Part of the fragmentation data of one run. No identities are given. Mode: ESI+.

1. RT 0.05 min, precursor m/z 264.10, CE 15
(229.084, 100)
(224.929, 80)
(181.929, 79)
(208.901, 68)
(133.010, 64)
(127.959, 62)
(156.066, 55)
(254.013, 55)
(183.076, 52)
(123.055, 51)
(166.927, 51)
(160.048, 49)
(220.181, 49)
(221.935, 49)
(93.069, 47)
(137.071, 45)
(73.911, 43)
(221.867, 43)
(224.921, 41)
(115.046, 40)
(245.932, 40)
(164.931, 38)

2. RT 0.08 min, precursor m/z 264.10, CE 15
(222.956, 100)
(224.913, 89)
(194.867, 80)
(97.969, 77)
(223.880, 71)
(192.067, 69)
(228.085, 69)
(114.055, 66)
(258.864, 66)
(137.960, 60)
(213.057, 60)
(250.017, 57)
(243.020, 54)
(151.040, 51)
(164.920, 51)
(188.906, 51)
(204.002, 51)
(213.011, 51)
(214.894, 51)
(247.885, 51)
(218.903, 49)
(65.027, 46)

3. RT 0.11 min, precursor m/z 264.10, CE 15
(167.082, 100)
(144.065, 79)
(205.928, 77)
(150.970, 75)
(146.061, 60)
(221.987, 58)
(100.932, 57)
(74.954, 48)
(240.916, 46)
(163.044, 44)
(137.071, 42)
(174.076, 42)
(191.902, 42)
(209.871, 42)
(139.890, 40)
(172.972, 38)
(188.922, 38)
(196.957, 38)
(69.033, 37)
(130.980, 37)
(151.119, 37)
(160.037, 37)

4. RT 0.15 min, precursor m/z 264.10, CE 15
(214.896, 100)
(186.970, 67)
(128.965, 63)
(204.943, 56)
(207.828, 54)
(223.068, 52)
(236.008, 52)
(245.113, 50)
(170.022, 46)
(130.932, 43)
(222.958, 43)
(247.947, 43)
(93.069, 41)
(137.073, 41)
(81.070, 39)
(144.918, 39)
(194.937, 39)
(218.010, 39)
(165.907, 37)
(179.082, 37)
(219.956, 37)
(180.909, 37)

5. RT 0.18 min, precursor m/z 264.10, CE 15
(174.080, 100)
(155.974, 83)
(167.080, 71)
(207.013, 67)
(225.887, 62)
(86.072, 60)
(143.032, 54)
(247.951, 54)
(183.921, 52)
(244.946, 52)
(139.081, 50)
(171.914, 50)
(162.950, 48)
(228.898, 46)
(180.959, 44)
(82.065, 44)
(98.024, 42)
(163.970, 42)
(178.924, 42)
(244.901, 42)
(98.972, 42)
(135.000, 40)

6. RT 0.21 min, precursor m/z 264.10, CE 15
(165.003, 100)
(180.869, 89)
(228.080, 77)
(82.945, 70)
(126.056, 70)
(186.907, 64)
(206.933, 64)
(204.983, 57)
(133.078, 52)
(198.908, 52)
(226.872, 50)
(118.895, 48)
(128.964, 45)
(150.881, 43)
(246.875, 43)
(194.900, 43)
(57.033, 41)
(72.044, 41)
(128.921, 41)
(155.197, 41)
(97.064, 41)
(144.066, 39)

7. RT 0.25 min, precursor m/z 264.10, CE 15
(224.882, 100)
(151.087, 63)
(167.869, 45)
(196.931, 45)
(224.930, 42)
(124.074, 38)
(168.067, 38)
(200.864, 37)
(189.008, 36)
(238.940, 36)
(240.912, 36)
(215.000, 33)
(165.066, 33)
(152.968, 31)
(172.956, 31)
(193.056, 28)
(85.868, 28)
(194.009, 27)
(122.068, 27)
(161.010, 26)
(85.991, 24)
(133.959, 24)

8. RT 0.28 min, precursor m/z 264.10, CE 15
(180.199, 100)
(170.912, 58)
(246.099, 51)
(162.858, 47)
(210.117, 41)
(202.005, 37)
(174.924, 33)
(187.920, 33)
(234.950, 31)
(79.889, 29)
(160.075, 29)
(223.070, 29)
(201.997, 29)
(150.060, 28)
(203.908, 28)
(236.956, 28)
(244.828, 28)
(254.871, 28)
(152.071, 27)
(156.065, 27)
(245.137, 27)
(244.952, 26)

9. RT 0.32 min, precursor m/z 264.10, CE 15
(186.937, 100)
(245.939, 100)
(173.958, 95)
(188.910, 88)
(247.944, 88)
(159.984, 81)
(123.056, 76)
(228.905, 64)
(146.860, 62)
(202.892, 59)
(182.990, 57)
(184.922, 57)
(69.099, 55)
(205.868, 55)
(94.030, 52)
(113.963, 52)
(194.899, 52)
(204.856, 52)
(72.938, 48)
(127.050, 48)
(139.087, 48)
(123.898, 47)

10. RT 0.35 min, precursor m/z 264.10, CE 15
(167.082, 100)
(144.958, 96)
(188.905, 73)
(170.910, 66)
(154.923, 62)
(185.994, 59)
(198.876, 46)
(224.927, 45)
(213.924, 39)
(69.092, 38)
(161.095, 38)
(247.948, 38)
(170.915, 36)
(95.084, 36)
(113.964, 36)
(172.953, 35)
(116.965, 35)
(93.068, 34)
(115.052, 34)
(174.076, 34)
(175.041, 34)
(198.022, 34)

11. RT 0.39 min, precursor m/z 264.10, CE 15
(116.983, 100)
(170.918, 91)
(170.190, 88)
(132.065, 83)
(247.951, 83)
(109.078, 79)
(178.920, 79)
(134.953, 76)
(184.226, 76)
(222.004, 76)
(170.913, 75)
(68.942, 74)
(196.911, 67)
(222.897, 57)
(106.066, 55)
(181.922, 54)
(193.876, 52)
(196.934, 52)
(212.925, 50)
(206.983, 48)
(231.900, 48)
(187.090, 47)

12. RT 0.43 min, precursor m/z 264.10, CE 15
(185.089, 100)
(132.067, 90)
(162.969, 75)
(164.921, 73)
(110.059, 71)
(174.006, 65)
(158.902, 60)
(164.080, 58)
(177.009, 54)
(126.948, 52)
(185.095, 47)
(132.959, 44)
(198.071, 44)
(224.928, 44)
(210.077, 44)
(178.881, 42)
(194.926, 42)
(195.944, 42)
(222.906, 42)
(196.931, 40)
(213.011, 40)
(219.955, 40)

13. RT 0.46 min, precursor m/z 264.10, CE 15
(240.915, 100)
(219.898, 83)
(208.888, 79)
(154.994, 75)
(114.054, 67)
(164.929, 60)
(152.105, 52)
(163.900, 48)
(172.987, 48)
(140.912, 48)
(196.935, 46)
(208.004, 46)
(212.937, 46)
(224.931, 46)
(204.902, 44)
(84.961, 43)
(179.837, 42)
(130.966, 41)
(107.135, 40)
(150.914, 40)
(224.894, 40)
(185.888, 38)

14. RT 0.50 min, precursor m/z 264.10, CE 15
(246.099, 100)
(248.953, 44)
(136.949, 40)
(217.988, 39)
(99.042, 37)
(186.871, 33)
(195.952, 31)
(230.206, 31)
(204.864, 30)
(238.900, 30)
(138.075, 27)
(146.866, 27)
(223.929, 27)
(250.023, 27)
(163.036, 26)
(204.947, 26)
(220.829, 26)
(151.086, 26)
(210.090, 26)
(144.063, 23)
(162.981, 23)
(216.940, 23)

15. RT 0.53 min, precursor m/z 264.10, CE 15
(136.876, 100)
(114.906, 95)
(133.075, 95)
(252.060, 87)
(244.928, 85)
(174.079, 77)
(127.049, 69)
(202.097, 69)
(167.987, 67)
(175.907, 67)
(149.962, 62)
(112.038, 59)
(109.102, 56)
(170.978, 56)
(208.887, 54)
(224.883, 54)
(246.098, 54)
(150.059, 51)
(167.082, 51)
(123.055, 49)
(185.866, 49)
(186.991, 49)

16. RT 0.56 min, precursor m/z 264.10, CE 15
(167.083, 100)
(144.936, 80)
(207.079, 61)
(162.925, 49)
(207.119, 46)
(197.897, 43)
(201.998, 43)
(197.094, 41)
(176.907, 38)
(210.073, 38)
(242.841, 38)
(144.959, 31)
(146.864, 31)
(111.035, 26)
(186.076, 26)
(238.903, 26)
(149.072, 26)
(128.867, 25)
(132.075, 25)
(182.928, 25)
(198.880, 25)
(235.851, 25)

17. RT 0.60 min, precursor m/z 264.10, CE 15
(160.923, 100)
(246.099, 92)
(198.962, 75)
(236.193, 73)
(132.076, 72)
(155.191, 67)
(254.982, 67)
(99.055, 62)
(210.270, 62)
(242.887, 57)
(68.050, 57)
(170.056, 55)
(224.880, 55)
(244.873, 50)
(197.794, 50)
(69.045, 48)
(242.955, 48)
(165.991, 47)
(131.004, 45)
(148.935, 45)
(167.083, 45)
(202.873, 45)

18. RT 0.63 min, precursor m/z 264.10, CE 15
(178.889, 100)
(97.030, 88)
(112.960, 83)
(236.000, 83)
(206.917, 80)
(213.886, 73)
(162.929, 65)
(146.820, 62)
(241.902, 62)
(197.939, 60)
(150.077, 59)
(112.043, 55)
(194.922, 52)
(206.865, 52)
(170.987, 50)
(222.999, 50)
(132.064, 50)
(96.046, 48)
(185.896, 48)
(188.969, 48)
(246.937, 48)
(255.009, 48)

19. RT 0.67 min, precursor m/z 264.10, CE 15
(220.012, 100)
(57.034, 89)
(121.080, 75)
(184.908, 69)
(147.054, 67)
(164.921, 67)
(85.077, 64)
(108.068, 64)
(72.044, 61)
(167.081, 56)
(214.942, 55)
(155.905, 53)
(157.012, 53)
(170.912, 53)
(188.902, 53)
(203.984, 53)
(220.998, 53)
(222.848, 53)
(246.892, 53)
(159.010, 50)
(186.078, 50)
(86.090, 47)

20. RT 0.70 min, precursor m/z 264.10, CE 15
(177.977, 100)
(247.956, 78)
(107.950, 71)
(182.909, 59)
(167.981, 57)
(226.930, 53)
(248.126, 51)
(134.953, 47)
(96.044, 45)
(112.075, 45)
(109.886, 43)
(202.051, 43)
(205.095, 43)
(235.952, 43)
(247.112, 43)
(230.893, 41)
(109.030, 40)
(92.898, 39)
(106.086, 39)
(156.062, 39)
(201.874, 39)
(261.893, 39)

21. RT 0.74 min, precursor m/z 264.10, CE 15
(230.837, 100)
(186.947, 73)
(149.038, 70)
(120.065, 65)
(185.092, 60)
(204.888, 60)
(138.080, 55)
(145.019, 52)
(172.146, 52)
(188.926, 52)
(221.135, 50)
(247.954, 50)
(79.050, 48)
(105.933, 48)
(133.849, 48)
(151.955, 48)
(182.816, 48)
(196.933, 48)
(198.095, 48)
(92.066, 45)
(109.096, 45)
(146.930, 45)

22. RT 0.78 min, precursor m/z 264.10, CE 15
(164.922, 100)
(197.094, 85)
(235.999, 80)
(66.048, 74)
(178.089, 70)
(224.929, 65)
(221.067, 63)
(108.081, 63)
(168.867, 61)
(210.128, 61)
(189.006, 57)
(104.948, 54)
(110.060, 48)
(164.072, 48)
(188.898, 48)
(169.072, 46)
(213.011, 46)
(129.074, 43)
(71.096, 41)
(185.979, 39)
(193.937, 39)
(206.915, 39)

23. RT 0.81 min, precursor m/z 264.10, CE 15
(226.885, 100)
(134.959, 73)
(198.939, 73)
(208.886, 71)
(247.963, 71)
(130.006, 62)
(161.003, 60)
(200.942, 60)
(178.121, 58)
(226.819, 58)
(123.052, 56)
(189.062, 56)
(205.060, 56)
(210.077, 53)
(140.938, 51)
(225.147, 51)
(232.890, 51)
(159.962, 49)
(198.856, 47)
(226.119, 47)
(244.848, 47)
(176.887, 44)

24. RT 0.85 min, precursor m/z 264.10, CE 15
(188.928, 100)
(244.938, 95)
(138.065, 74)
(205.855, 74)
(72.043, 64)
(243.981, 60)
(186.970, 57)
(188.908, 57)
(150.055, 52)
(253.783, 52)
(192.977, 50)
(202.917, 50)
(206.920, 50)
(130.931, 45)
(206.196, 45)
(238.233, 45)
(137.045, 44)
(201.994, 43)
(224.875, 43)
(164.915, 40)
(177.080, 40)
(210.893, 40)

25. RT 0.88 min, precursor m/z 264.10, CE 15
(192.069, 100)
(210.077, 85)
(69.047, 76)
(132.064, 73)
(214.920, 73)
(144.940, 71)
(186.091, 71)
(71.954, 63)
(188.926, 61)
(182.884, 59)
(83.050, 51)
(122.059, 51)
(156.024, 49)
(198.080, 49)
(246.093, 49)
(188.900, 48)
(134.894, 47)
(79.033, 46)
(119.104, 46)
(130.010, 46)
(187.918, 46)
(212.948, 46)

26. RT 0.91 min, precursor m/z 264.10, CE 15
(110.063, 100)
(247.955, 86)
(134.943, 63)
(150.974, 58)
(167.859, 47)
(179.079, 47)
(134.956, 42)
(138.058, 42)
(155.083, 41)
(224.927, 41)
(166.978, 39)
(178.924, 39)
(208.004, 37)
(188.909, 36)
(246.101, 34)
(174.994, 34)
(152.897, 32)
(165.943, 32)
(227.883, 32)
(206.925, 32)
(126.946, 32)
(95.999, 31)

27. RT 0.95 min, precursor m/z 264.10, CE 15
(137.072, 100)
(224.927, 100)
(236.908, 100)
(248.136, 97)
(161.072, 89)
(144.919, 86)
(85.030, 76)
(206.921, 76)
(210.082, 76)
(185.995, 70)
(120.045, 65)
(81.066, 62)
(55.017, 62)
(80.948, 62)
(221.138, 59)
(221.938, 59)
(236.879, 57)
(81.034, 51)
(238.983, 51)
(168.938, 51)
(97.968, 51)
(132.046, 49)

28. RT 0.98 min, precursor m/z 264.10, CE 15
(190.873, 100)
(114.959, 93)
(150.938, 93)
(176.985, 93)
(132.044, 90)
(236.943, 90)
(244.938, 89)
(96.042, 87)
(155.033, 87)
(138.991, 83)
(116.071, 80)
(142.990, 80)
(185.093, 77)
(216.943, 77)
(140.095, 73)
(178.965, 73)
(164.922, 70)
(114.057, 67)
(144.935, 67)
(168.937, 67)
(71.059, 63)
(95.057, 63)

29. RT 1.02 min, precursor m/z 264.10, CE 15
(96.065, 100)
(162.054, 92)
(132.044, 80)
(119.062, 78)
(216.088, 75)
(203.081, 71)
(150.061, 65)
(242.962, 61)
(168.082, 61)
(188.120, 57)
(188.909, 57)
(182.960, 53)
(224.862, 53)
(161.014, 51)
(176.085, 49)
(179.053, 49)
(181.171, 49)
(186.093, 49)
(229.086, 49)
(122.061, 47)
(130.037, 47)
(183.901, 47)

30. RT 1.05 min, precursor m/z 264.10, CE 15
(245.113, 100)
(84.044, 78)
(114.055, 75)
(173.091, 71)
(82.053, 71)
(138.055, 68)
(182.963, 65)
(155.080, 64)
(125.070, 59)
(227.100, 57)
(167.082, 55)
(190.987, 55)
(121.075, 55)
(156.067, 52)
(83.060, 46)
(216.107, 44)
(156.088, 42)
(96.047, 42)
(126.049, 42)
(137.071, 41)
(218.984, 40)
(96.041, 39)

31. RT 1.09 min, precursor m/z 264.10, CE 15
(173.093, 100)
(132.066, 96)
(144.065, 90)
(114.054, 76)
(245.113, 74)
(110.061, 70)
(125.072, 65)
(84.045, 64)
(228.085, 64)
(156.065, 60)
(154.072, 59)
(72.044, 58)
(182.961, 55)
(126.055, 52)
(167.081, 50)
(218.983, 49)
(155.080, 46)
(174.076, 43)
(246.096, 42)
(137.068, 40)
(210.076, 40)
(85.028, 38)

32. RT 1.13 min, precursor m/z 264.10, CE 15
(132.065, 100)
(246.096, 83)
(228.086, 67)
(114.055, 66)
(210.075, 58)
(144.065, 54)
(110.060, 43)
(72.044, 34)
(156.066, 33)
(174.076, 31)
(96.044, 26)
(138.055, 25)
(84.044, 22)
(108.044, 22)
(109.052, 17)
(126.055, 17)
(85.028, 16)
(186.076, 16)
(81.034, 15)
(68.049, 15)
(247.100, 14)
(192.066, 13)

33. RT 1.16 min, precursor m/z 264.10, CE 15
(132.065, 100)
(246.097, 97)
(228.086, 71)
(210.076, 68)
(114.055, 60)
(144.065, 51)
(110.060, 32)
(174.076, 31)
(156.065, 30)
(72.044, 30)
(138.055, 28)
(96.044, 24)
(85.028, 23)
(126.055, 20)
(84.044, 19)
(108.044, 17)
(81.033, 16)
(186.076, 14)
(122.060, 14)
(192.065, 13)
(146.060, 12)
(174.055, 12)

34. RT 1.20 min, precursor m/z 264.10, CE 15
(246.097, 100)
(132.065, 83)
(210.076, 68)
(228.086, 66)
(114.055, 56)
(144.066, 46)
(72.044, 28)
(110.060, 28)
(174.076, 27)
(156.065, 26)
(138.055, 22)
(85.028, 20)
(96.044, 20)
(84.044, 17)
(108.044, 16)
(126.055, 15)
(81.033, 14)
(186.076, 14)
(146.060, 12)
(128.071, 11)
(192.065, 11)
(174.054, 11)

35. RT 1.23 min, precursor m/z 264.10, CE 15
(132.076, 100)
(246.097, 53)
(210.076, 35)
(228.086, 34)
(132.066, 33)
(90.055, 32)
(114.055, 26)
(144.066, 24)
(174.076, 14)
(72.044, 13)
(110.060, 13)
(156.065, 13)
(138.055, 12)
(108.045, 9)
(85.028, 9)
(96.044, 9)
(126.055, 8)
(84.044, 8)
(81.033, 7)
(186.076, 7)
(122.060, 6)
(192.065, 6)

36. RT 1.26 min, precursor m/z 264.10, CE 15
(132.077, 100)
(90.055, 28)
(133.080, 4)
(246.096, 3)
(210.076, 2)
(228.087, 2)

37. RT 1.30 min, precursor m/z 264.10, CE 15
(132.077, 100)
(90.055, 28)
(133.080, 4)
(167.081, 4)
(246.096, 2)

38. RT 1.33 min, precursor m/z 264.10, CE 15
(132.077, 100)
(90.055, 28)
(167.081, 5)
(133.080, 5)
(246.097, 4)
(228.086, 3)
(210.076, 3)
(114.055, 3)
(144.065, 3)
(185.092, 2)
(138.078, 2)

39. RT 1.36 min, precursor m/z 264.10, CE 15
(132.077, 100)
(90.055, 28)
(246.097, 11)
(210.076, 10)
(114.055, 9)
(228.087, 8)
(144.066, 8)
(133.079, 5)
(167.081, 5)
(110.060, 4)
(72.044, 4)
(85.029, 4)
(138.055, 4)
(174.076, 3)
(156.065, 3)
(96.044, 3)
(84.044, 3)
(126.055, 3)
(122.060, 2)
(108.044, 2)
(81.033, 2)
(109.052, 2)

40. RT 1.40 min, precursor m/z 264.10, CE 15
(132.076, 100)
(90.055, 34)
(246.096, 33)
(132.066, 32)
(228.086, 31)
(210.075, 27)
(114.055, 19)
(144.065, 18)
(207.074, 10)
(110.060, 10)
(72.044, 10)
(138.055, 10)
(174.076, 8)
(156.066, 8)
(108.044, 7)
(85.028, 7)
(126.054, 7)
(136.048, 6)
(69.033, 6)
(84.044, 6)
(81.033, 6)
(96.045, 5)

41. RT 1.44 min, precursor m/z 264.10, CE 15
(132.077, 100)
(246.097, 40)
(90.055, 37)
(132.065, 35)
(228.086, 33)
(114.055, 26)
(210.076, 25)
(207.074, 19)
(144.065, 18)
(174.076, 16)
(110.060, 15)
(72.044, 15)
(138.055, 13)
(156.065, 13)
(96.045, 12)
(108.044, 11)
(126.056, 10)
(84.044, 10)
(85.028, 10)
(109.052, 10)
(192.064, 9)
(150.055, 8)

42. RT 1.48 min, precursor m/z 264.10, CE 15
(132.077, 100)
(90.055, 38)
(132.066, 38)
(246.096, 36)
(144.066, 30)
(210.076, 29)
(114.055, 26)
(228.086, 23)
(156.065, 17)
(72.044, 15)
(110.060, 13)
(174.075, 12)
(138.054, 12)
(96.045, 11)
(85.028, 10)
(84.044, 9)
(133.079, 8)
(126.055, 8)
(81.033, 7)
(68.049, 7)
(69.034, 7)
(168.064, 7)

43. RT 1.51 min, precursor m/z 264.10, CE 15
(132.077, 100)
(132.065, 46)
(246.097, 39)
(228.086, 34)
(114.055, 33)
(210.076, 31)
(144.066, 28)
(90.055, 27)
(174.076, 19)
(156.066, 16)
(96.044, 13)
(110.059, 13)
(138.055, 13)
(126.055, 12)
(72.044, 10)
(85.028, 10)
(81.034, 9)
(128.071, 9)
(146.059, 8)
(97.028, 7)
(84.044, 7)
(69.034, 7)

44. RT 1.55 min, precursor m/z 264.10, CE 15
(132.076, 100)
(132.066, 50)
(246.096, 42)
(90.055, 35)
(114.055, 33)
(210.076, 32)
(228.084, 25)
(144.066, 23)
(174.076, 16)
(72.043, 16)
(156.066, 15)
(138.055, 12)
(85.028, 12)
(110.061, 11)
(84.045, 11)
(97.029, 10)
(173.960, 10)
(69.033, 9)
(126.056, 8)
(109.051, 8)
(115.039, 8)
(167.082, 8)

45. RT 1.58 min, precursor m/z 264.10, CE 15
(132.077, 100)
(132.066, 63)
(246.097, 49)
(210.076, 41)
(144.065, 37)
(228.086, 34)
(114.055, 32)
(90.055, 27)
(110.060, 26)
(174.076, 22)
(156.065, 21)
(85.029, 19)
(96.044, 18)
(84.044, 18)
(108.044, 17)
(72.044, 16)
(138.055, 16)
(192.064, 14)
(69.033, 13)
(150.055, 12)
(81.033, 11)
(186.078, 11)

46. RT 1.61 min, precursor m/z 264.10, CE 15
(132.077, 100)
(132.066, 66)
(246.097, 61)
(90.055, 53)
(210.076, 47)
(228.086, 47)
(114.055, 39)
(110.060, 28)
(156.066, 27)
(174.077, 25)
(144.065, 24)
(138.055, 21)
(174.968, 18)
(126.055, 15)
(96.045, 15)
(174.055, 14)
(81.033, 13)
(186.970, 11)
(247.100, 11)
(85.029, 11)
(186.077, 11)
(84.045, 10)

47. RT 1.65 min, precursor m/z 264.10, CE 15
(132.076, 100)
(132.065, 88)
(246.098, 67)
(228.086, 46)
(144.066, 42)
(114.055, 40)
(210.076, 33)
(174.076, 32)
(90.054, 30)
(138.056, 27)
(110.060, 23)
(85.029, 23)
(208.068, 22)
(96.044, 19)
(97.029, 18)
(156.065, 17)
(108.044, 17)
(126.054, 17)
(198.076, 16)
(174.969, 14)
(109.052, 14)
(72.044, 13)

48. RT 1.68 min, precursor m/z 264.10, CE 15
(132.077, 100)
(132.066, 56)
(114.055, 49)
(228.086, 33)
(246.097, 33)
(207.075, 28)
(210.075, 27)
(144.065, 25)
(147.052, 25)
(208.070, 25)
(83.010, 24)
(90.054, 22)
(126.055, 19)
(138.055, 17)
(110.061, 16)
(72.044, 15)
(85.028, 14)
(156.064, 14)
(96.044, 13)
(174.077, 13)
(87.031, 12)
(84.044, 11)

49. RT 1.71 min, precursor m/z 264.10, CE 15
(207.073, 100)
(83.010, 79)
(132.076, 54)
(147.053, 52)
(132.066, 38)
(246.096, 30)
(210.076, 27)
(228.086, 24)
(90.055, 20)
(144.065, 17)
(174.077, 17)
(110.060, 17)
(138.054, 15)
(156.066, 13)
(72.044, 13)
(114.054, 11)
(126.054, 10)
(81.033, 10)
(108.044, 9)
(186.076, 7)
(168.064, 7)
(69.034, 6)

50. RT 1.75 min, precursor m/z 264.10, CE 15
(207.074, 100)
(83.010, 81)
(132.077, 78)
(147.052, 55)
(132.066, 42)
(246.098, 35)
(210.076, 34)
(228.085, 33)
(90.055, 28)
(72.044, 25)
(174.077, 16)
(156.065, 15)
(110.060, 15)
(114.054, 15)
(109.051, 13)
(134.070, 11)
(144.065, 11)
(108.043, 11)
(247.100, 10)
(126.055, 9)
(69.033, 9)
(128.071, 8)

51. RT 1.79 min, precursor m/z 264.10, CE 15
(132.076, 100)
(132.065, 63)
(246.097, 47)
(210.075, 47)
(228.085, 41)
(114.055, 37)
(90.055, 35)
(110.060, 26)
(144.067, 23)
(174.967, 19)
(207.072, 17)
(132.959, 16)
(138.055, 15)
(126.055, 13)
(96.046, 13)
(134.072, 12)
(98.061, 12)
(228.091, 11)
(147.053, 11)
(156.065, 11)
(174.054, 11)
(132.045, 11)

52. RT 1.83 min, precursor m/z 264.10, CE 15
(132.077, 100)
(246.098, 65)
(132.065, 47)
(114.055, 32)
(156.066, 28)
(72.044, 27)
(134.071, 25)
(210.075, 25)
(144.066, 22)
(228.085, 22)
(90.054, 21)
(174.970, 20)
(174.076, 19)
(85.028, 17)
(96.044, 15)
(176.082, 14)
(110.060, 13)
(186.967, 12)
(122.060, 11)
(84.045, 11)
(132.958, 11)
(126.055, 11)

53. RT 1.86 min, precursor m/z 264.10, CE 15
(132.077, 100)
(132.066, 57)
(90.055, 40)
(246.098, 37)
(210.076, 27)
(114.056, 20)
(228.086, 17)
(174.076, 15)
(176.082, 14)
(207.074, 13)
(174.058, 13)
(156.066, 12)
(174.969, 10)
(72.044, 10)
(138.054, 9)
(114.948, 9)
(144.065, 9)
(167.082, 9)
(110.060, 9)
(132.959, 9)
(186.969, 9)
(69.033, 8)

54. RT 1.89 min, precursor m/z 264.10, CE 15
(132.076, 100)
(210.078, 77)
(246.098, 74)
(114.055, 70)
(110.060, 62)
(132.066, 59)
(90.055, 58)
(228.088, 57)
(144.066, 43)
(174.969, 36)
(96.045, 30)
(72.045, 26)
(174.076, 25)
(126.056, 22)
(97.029, 20)
(156.066, 20)
(186.075, 20)
(132.959, 20)
(138.056, 18)
(207.075, 16)
(69.033, 16)
(176.080, 16)

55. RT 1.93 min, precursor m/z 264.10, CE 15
(132.077, 100)
(114.056, 60)
(246.097, 48)
(132.064, 35)
(210.078, 29)
(90.054, 26)
(156.066, 20)
(144.066, 19)
(198.074, 19)
(96.044, 19)
(72.044, 17)
(110.059, 16)
(174.967, 15)
(186.969, 15)
(144.958, 14)
(174.075, 14)
(192.066, 13)
(109.050, 11)
(138.055, 11)
(84.043, 10)
(174.056, 10)
(86.059, 10)

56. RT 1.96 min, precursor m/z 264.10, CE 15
(132.077, 100)
(132.065, 72)
(228.087, 38)
(210.075, 32)
(156.065, 31)
(246.094, 30)
(90.055, 27)
(110.061, 26)
(114.055, 26)
(144.065, 26)
(84.044, 26)
(138.055, 24)
(122.060, 24)
(132.961, 19)
(186.077, 19)
(96.046, 19)
(210.080, 18)
(108.045, 17)
(174.969, 17)
(81.034, 17)
(207.072, 16)
(72.046, 15)

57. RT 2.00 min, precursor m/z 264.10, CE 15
(132.076, 100)
(114.054, 62)
(246.097, 56)
(132.065, 52)
(228.085, 41)
(210.077, 39)
(144.066, 34)
(90.055, 32)
(156.065, 21)
(150.055, 17)
(69.033, 16)
(168.066, 15)
(167.080, 15)
(122.060, 14)
(133.068, 14)
(174.078, 14)
(247.101, 13)
(85.028, 13)
(110.062, 12)
(229.091, 12)
(84.044, 11)
(113.046, 11)

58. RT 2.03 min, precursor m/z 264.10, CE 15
(132.077, 100)
(210.075, 51)
(132.065, 49)
(228.087, 46)
(90.056, 32)
(72.044, 23)
(114.054, 23)
(207.075, 21)
(84.044, 20)
(144.067, 19)
(186.077, 19)
(246.099, 19)
(174.968, 18)
(174.076, 17)
(81.034, 16)
(110.058, 16)
(246.094, 14)
(133.079, 13)
(72.937, 13)
(126.052, 13)
(144.957, 13)
(174.070, 12)

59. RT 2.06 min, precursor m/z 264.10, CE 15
(132.077, 100)
(210.075, 58)
(246.098, 41)
(156.066, 39)
(114.055, 38)
(132.064, 24)
(144.958, 22)
(132.069, 21)
(131.060, 20)
(90.054, 19)
(174.969, 18)
(228.085, 18)
(192.064, 17)
(144.066, 16)
(228.091, 15)
(138.053, 13)
(112.076, 12)
(133.081, 12)
(128.070, 12)
(132.044, 12)
(132.958, 12)
(69.034, 11)

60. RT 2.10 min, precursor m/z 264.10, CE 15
(132.077, 100)
(90.055, 71)
(132.065, 64)
(246.100, 52)
(144.067, 49)
(85.028, 41)
(228.088, 40)
(132.959, 37)
(174.969, 37)
(210.075, 36)
(174.075, 31)
(110.059, 28)
(186.076, 23)
(167.081, 22)
(72.044, 21)
(150.970, 21)
(96.044, 21)
(114.055, 20)
(68.051, 19)
(109.054, 18)
(246.093, 18)
(156.066, 17)

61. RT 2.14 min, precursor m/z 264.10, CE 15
(132.077, 100)
(246.098, 75)
(132.066, 70)
(132.959, 45)
(174.075, 40)
(138.055, 33)
(114.055, 30)
(228.086, 30)
(97.028, 26)
(72.044, 25)
(110.060, 25)
(144.065, 22)
(72.936, 21)
(156.067, 20)
(211.078, 19)
(174.057, 19)
(210.076, 18)
(90.057, 18)
(174.969, 18)
(88.036, 17)
(108.043, 17)
(73.028, 13)

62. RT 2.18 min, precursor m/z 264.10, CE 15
(132.077, 100)
(246.098, 63)
(114.055, 55)
(228.086, 38)
(132.958, 28)
(210.074, 27)
(132.064, 24)
(174.054, 21)
(110.059, 20)
(90.055, 20)
(174.969, 19)
(144.067, 18)
(115.041, 18)
(132.068, 16)
(186.078, 16)
(156.066, 15)
(165.068, 15)
(128.964, 15)
(138.054, 15)
(146.083, 14)
(133.070, 14)
(157.008, 14)

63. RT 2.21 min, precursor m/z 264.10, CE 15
(132.077, 100)
(228.085, 60)
(132.066, 57)
(246.096, 41)
(114.056, 38)
(90.055, 30)
(144.065, 27)
(210.075, 26)
(174.075, 22)
(156.064, 20)
(85.029, 20)
(207.076, 19)
(146.060, 18)
(72.044, 17)
(110.060, 16)
(128.071, 15)
(220.119, 15)
(132.959, 15)
(150.970, 14)
(124.039, 13)
(102.055, 13)
(124.075, 12)

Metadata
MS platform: Waters SYNAPT G2-S
